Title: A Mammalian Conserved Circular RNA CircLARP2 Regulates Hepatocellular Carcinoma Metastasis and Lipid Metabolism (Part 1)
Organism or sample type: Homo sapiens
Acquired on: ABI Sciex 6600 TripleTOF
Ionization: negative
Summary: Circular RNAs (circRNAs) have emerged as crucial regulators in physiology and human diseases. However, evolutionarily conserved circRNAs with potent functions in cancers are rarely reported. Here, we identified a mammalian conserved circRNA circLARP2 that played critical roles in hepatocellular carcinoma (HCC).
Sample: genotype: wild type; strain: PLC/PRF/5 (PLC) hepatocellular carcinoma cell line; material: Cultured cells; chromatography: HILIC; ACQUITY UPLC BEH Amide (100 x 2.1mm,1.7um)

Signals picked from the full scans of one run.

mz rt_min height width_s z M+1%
1446.037 10.34 4.6e6 6 1 91
790.544 10.34 2.8e6 8 1 41
862.600 10.34 2.6e6 10 1 44
1472.052 10.36 3.0e6 7 1 104
790.592 10.36 1.8e6 8 - -
752.526 10.37 6.8e6 7 1 46
766.542 10.37 6.4e6 10 1 46
836.584 10.37 4.8e6 10 1 50
850.600 10.37 1.9e6 8 1 50
748.531 10.39 1.3e8 8 1 48
760.529 10.39 1.1e7 8 1 49
880.608 10.39 7.2e6 13 1 55
1456.079 10.39 1.6e6 6 1 111
698.516 10.41 1.7e7 8 1 40
814.598 10.41 5.3e6 8 1 50
1482.095 10.41 3.3e6 7 1 102
778.564 10.42 1.1e8 7 1 48
775.600 10.42 3.7e7 7 1 48
728.527 10.42 1.7e7 7 1 44
718.542 10.42 1.1e7 7 1 43
1512.125 10.42 1.7e6 5 1 75
863.568 10.44 1.1e7 7 1 51
774.544 10.44 8.9e6 7 1 52
715.579 10.44 5.6e6 7 1 45
1508.112 10.44 3.0e6 7 1 96
906.627 10.46 2.5e6 7 1 69
1538.140 10.47 5.1e6 6 1 91
934.652 10.47 2.1e6 6 1 56
1535.175 10.47 2.0e6 5 1 92
872.568 10.48 3.1e6 11 1 61
901.583 10.48 2.3e6 6 1 50
774.572 10.51 2.5e6 5 - -
804.579 10.53 1.1e9 10 1 49
744.558 10.53 9.5e7 9 1 47
805.014 10.53 4.3e6 6 1 47
745.506 10.53 1.7e6 8 - -
1564.158 10.55 9.1e7 7 1 97
804.143 10.55 3.6e6 9 1 50
805.997 10.55 2.0e6 9 - -
1590.174 10.59 3.3e7 7 1 92
760.532 10.59 8.6e6 7 1 51
699.519 10.59 4.9e6 10 1 26
854.594 10.62 1.2e7 8 1 56
1550.122 10.62 4.6e6 6 1 86
1576.137 10.63 6.9e6 5 1 92
776.552 10.63 2.9e6 15 - -
830.595 10.65 4.6e8 10 1 51
790.542 10.65 9.9e7 7 1 51
1616.189 10.65 1.4e7 8 1 99
816.558 10.65 3.7e6 7 1 51
830.158 10.65 1.9e6 9 1 52
770.573 10.66 3.6e7 10 1 45
788.548 10.66 2.0e7 13 1 47
880.611 10.66 7.7e6 8 1 52
814.599 10.66 3.4e6 16 1 57
710.515 10.66 2.1e6 7 1 44
740.526 10.68 5.8e6 7 1 48
582.512 10.69 8.2e7 6 1 39
898.584 10.69 2.4e6 14 1 60
1368.107 10.69 1.8e6 5 1 100
536.506 10.71 1.4e7 6 1 38
775.551 10.71 1.1e7 11 - -
776.585 10.71 8.7e6 8 1 50
774.546 10.74 1.3e7 8 - -
736.532 10.74 8.5e6 7 1 46
766.542 10.76 1.2e7 8 1 50
802.603 10.76 3.8e6 8 1 46
762.543 10.76 3.4e6 8 1 48
748.531 10.77 3.6e7 9 1 45
862.600 10.77 2.2e7 7 1 53
792.580 10.79 2.1e7 9 1 47
690.510 10.79 7.2e6 7 1 45
800.560 10.80 2.3e6 8 1 55
732.558 10.80 1.7e6 10 1 46
856.610 10.82 2.0e7 9 1 54
889.584 10.82 2.0e7 7 1 55
812.584 10.82 8.1e6 7 1 52
839.603 10.82 2.0e6 14 - -
796.589 10.82 1.5e6 9 1 55
724.531 10.85 1.5e7 8 1 44
840.614 10.85 4.2e6 12 1 50
608.528 10.85 2.6e6 7 1 48
754.541 10.85 1.6e6 12 1 50
1502.122 10.87 2.9e6 8 1 86
1476.105 10.87 1.7e6 7 1 88
772.597 10.88 3.2e6 7 1 53
716.526 10.90 3.9e8 7 1 44
1434.059 10.90 1.3e7 6 1 79
784.514 10.90 4.1e6 8 1 44
1490.122 10.90 2.1e6 8 1 77
777.618 10.90 1.8e6 8 1 51
853.649 10.90 1.7e6 7 1 53
686.516 10.92 1.0e7 7 1 47
716.180 10.92 1.6e6 6 1 40
716.891 10.92 1.5e6 9 1 41
1460.075 10.93 6.5e6 6 1 91
736.532 10.93 6.4e6 7 1 46
1484.075 10.95 5.6e6 6 1 92
766.542 10.96 1.8e8 6 1 49
864.615 10.96 8.3e6 10 1 59
1510.090 10.98 7.1e6 6 1 99
1534.089 10.98 2.1e6 5 1 91
915.602 10.98 1.8e6 6 1 47
742.542 10.99 3.0e8 9 1 47
792.556 10.99 2.4e7 7 1 51
1486.089 10.99 7.4e6 6 1 83
810.529 10.99 2.4e6 9 1 57
762.569 11.01 6.3e7 7 1 46
702.547 11.01 6.5e6 7 1 46
712.531 11.01 3.6e6 10 1 43
1464.899 11.02 1.2e7 7 1 93
1438.884 11.07 3.9e6 6 1 82
788.584 11.09 1.9e8 8 1 48
728.563 11.09 1.7e7 8 1 48
1532.169 11.09 4.2e6 6 1 97
856.571 11.09 1.7e6 7 1 38
866.631 11.10 5.3e6 8 1 53
581.528 11.10 2.5e6 6 1 40
1562.181 11.10 1.8e6 6 1 97
838.600 11.12 1.2e7 7 1 49
758.573 11.12 4.2e6 8 1 42
1261.819 11.12 3.5e6 6 1 76
818.595 11.13 5.6e7 8 1 49
584.528 11.13 8.2e6 6 1 43
1518.131 11.13 2.2e6 6 1 95
814.600 11.15 4.1e7 10 1 52
844.610 11.15 2.1e7 10 1 52
774.547 11.16 1.1e8 6 1 50
764.584 11.16 5.0e7 8 1 47
704.562 11.16 5.3e6 8 1 46
754.578 11.16 3.3e6 10 1 47
800.562 11.16 2.4e6 7 1 57
1535.187 11.16 1.7e6 9 - -
1520.147 11.19 2.9e6 8 1 98
1510.183 11.19 1.7e6 9 1 82
750.547 11.21 1.3e7 22 1 45
724.531 11.22 2.2e7 8 1 45
790.599 11.24 2.3e8 10 1 49
754.542 11.24 2.6e6 7 1 45
730.578 11.26 2.0e7 10 1 45
1536.199 11.26 6.8e6 8 1 90
858.586 11.27 3.0e6 12 1 53
776.561 11.30 2.2e7 9 1 51
1562.215 11.30 2.2e6 9 1 105
816.615 11.32 5.2e7 9 1 50
596.528 11.32 2.7e6 7 1 42
780.558 11.32 2.3e6 8 1 41
1150.751 11.32 2.1e6 7 1 59
840.615 11.34 9.0e6 8 1 55
756.594 11.34 3.8e6 9 1 45
802.577 11.35 4.8e6 6 1 54
866.631 11.35 4.1e6 8 1 57
584.528 11.37 1.7e6 6 1 33
792.558 11.39 1.0e7 7 1 53
870.627 11.39 1.9e6 9 1 58
674.515 11.40 1.7e7 8 1 40
768.558 11.43 1.9e7 9 1 50
882.626 11.43 1.8e6 9 1 56
856.610 11.45 6.4e6 7 1 55
768.519 11.45 5.4e6 10 1 45
1176.767 11.45 2.4e6 8 1 72
803.605 11.45 1.9e6 9 - -
730.542 11.48 2.9e7 8 1 48
1402.069 11.48 9.2e6 8 1 88
1432.079 11.48 1.8e6 7 1 82
700.531 11.50 3.2e8 9 1 43
1452.085 11.50 4.4e6 7 1 85
750.547 11.51 7.9e7 7 1 48
756.558 11.51 9.4e6 9 1 44
1428.085 11.51 3.6e6 7 1 106
776.562 11.53 2.7e7 8 1 50
1478.100 11.53 2.4e6 6 1 93
780.558 11.53 1.9e6 7 1 51
726.547 11.55 9.7e7 9 1 46
778.601 11.55 3.6e6 12 1 53
804.615 11.57 2.1e6 7 1 59
794.535 11.57 2.0e6 8 1 46
1452.899 11.57 1.9e6 7 1 73
738.547 11.57 1.6e6 19 1 47
806.594 11.59 1.9e7 7 1 48
988.698 11.59 1.9e6 7 1 61
1488.141 11.59 1.6e6 8 1 111
829.648 11.61 2.3e7 7 1 53
769.625 11.61 2.8e6 7 1 51
841.619 11.61 1.8e6 9 - -
1514.156 11.61 1.6e6 10 1 101
746.573 11.61 1.6e6 7 1 51
917.616 11.62 1.7e6 7 1 68
962.681 11.62 1.7e6 7 1 57
803.634 11.64 1.4e7 7 1 48
743.610 11.64 2.0e6 8 1 45
802.600 11.66 7.4e6 9 - -
832.610 11.69 3.1e8 9 1 51
858.626 11.69 7.9e7 9 1 54
772.589 11.69 2.3e7 9 1 48
1620.220 11.69 8.8e6 8 1 107
1646.236 11.69 4.1e6 7 1 109
900.598 11.69 4.0e6 14 1 53
798.605 11.71 5.1e6 9 1 48
1014.713 11.72 2.0e6 9 1 64
